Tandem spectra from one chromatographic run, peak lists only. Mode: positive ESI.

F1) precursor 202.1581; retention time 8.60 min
{185.0160;3  184.1001;100  175.1260;12  174.0971;10  173.1261;21  166.0961;11  156.0650;7  147.0201;10  142.1140;38  132.0850;4  124.0751;15  118.1210;3  116.1140;16  99.9390;8  97.9890;11  95.0981;4  73.0200;5}

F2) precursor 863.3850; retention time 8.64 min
{855.4620;13  853.6551;26  851.2841;17  846.3970;57  845.2740;67  844.2991;69  840.8210;23  835.4380;22  831.8151;17  828.3310;13  827.0361;23  816.1750;20  814.2620;17  800.1820;14  792.2270;17  784.8760;27  765.2750;12  748.0071;17  734.3730;12  731.3510;14  696.5330;18  694.4590;26  693.2170;25  675.1641;15  659.2990;13  654.1821;12  610.2770;15  596.1041;12  579.3840;16  578.2450;100  567.9970;13  560.3101;14  553.2120;22  535.3541;13  521.3650;27  286.1041;20}

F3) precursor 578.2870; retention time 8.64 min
{562.1730;7  561.2401;45  560.2250;100  551.3100;24  550.2550;75  549.4561;4  536.6350;5  535.2991;11  534.3030;51  533.1940;18  532.2031;10  521.2441;18  516.2470;5  503.2200;4  493.1900;5  477.3050;7  476.2070;9  466.9010;3  466.1201;10  465.1920;53  464.2541;11  448.5001;5  447.3621;6  437.3451;9  436.2161;19  435.2190;3  420.1341;4  408.1140;5  391.2070;5  369.1040;6  368.1871;25  351.0600;5  323.0770;4  311.0231;8  268.1060;8  254.1480;3}

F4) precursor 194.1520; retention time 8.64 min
{177.0050;11  176.0371;100  158.0911;3  152.0380;10  148.0981;19  137.0510;4  136.1501;50  118.0271;10}

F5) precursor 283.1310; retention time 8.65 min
{265.0840;5  256.1011;9  255.1021;44  227.1071;3  177.0311;7  163.0671;23  150.0370;8  149.0591;100  122.0571;6  121.1441;59  107.1191;8}

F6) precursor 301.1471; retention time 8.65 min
{284.2791;5  283.1060;23  274.0630;7  273.1841;25  257.0800;8  256.0830;19  255.0811;100  254.0611;3  134.0270;3}

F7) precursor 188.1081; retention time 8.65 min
{170.0680;6  161.0021;9  160.0771;100  146.0731;6  132.1221;15  81.0451;97}

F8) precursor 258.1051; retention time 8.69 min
{241.0110;12  240.0470;44  231.0390;9  230.0830;98  229.0961;66  217.0581;6  216.0601;13  215.1291;12  213.9621;7  213.0780;100  212.1031;55  211.1411;4  202.0731;27  201.0520;23  199.0291;4  197.0501;6  189.0401;10  188.0441;12  187.0571;16  185.0721;16  184.1371;4  178.0131;23  175.9911;6  173.1101;6  162.0101;8  161.0311;16  160.0401;24  151.0960;5  150.0661;58  133.0701;7  132.0980;9  124.0491;5  107.0361;21  97.1131;15  96.0741;25  81.0051;38}

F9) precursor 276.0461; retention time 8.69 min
{259.0560;7  258.0651;100  164.0681;17  136.0921;25}

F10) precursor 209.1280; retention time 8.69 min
{209.1301;8  199.0591;10  192.1181;12  191.0951;36  190.1251;11  182.1131;4  181.1280;100  180.1711;43  178.1231;4  168.1011;7  166.9991;6  166.0620;5  165.0510;6  164.0800;31  163.1441;11  162.0401;4  149.0781;12  125.0721;4  86.1081;18}

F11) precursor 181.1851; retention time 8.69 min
{164.1960;4  154.0711;30  153.1380;100  138.1330;7  136.0131;9  125.1131;9  124.0761;20  113.0470;14  112.0260;16  86.1031;53  70.0921;10  68.0560;4}

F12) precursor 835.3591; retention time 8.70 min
{825.2720;17  818.3190;78  817.2460;100  816.2541;100  807.3840;34  806.1241;13  801.2291;16  800.3040;53  799.2900;52  798.2861;59  792.3730;16  790.2451;28  781.1671;12  772.2860;17  770.2291;40  768.6501;13  767.6520;18  759.4960;24  748.8240;17  720.3030;31  715.2760;13  714.2340;12  707.6031;14  691.3420;18  690.5430;13  688.1050;23  662.1841;17  648.2131;27  646.3810;13  612.2031;38  584.1910;22  582.1901;31  554.3840;30  504.2170;18  383.6981;15  286.0461;15}

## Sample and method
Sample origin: Trichophyton erinacei
Instrument: Orbitrap Fusion
Extract: HP-20 resin, acetone eluate
Strain: IMI 101051
Medium: Sabouraud dextrose broth
Material: culture broth extract
Project: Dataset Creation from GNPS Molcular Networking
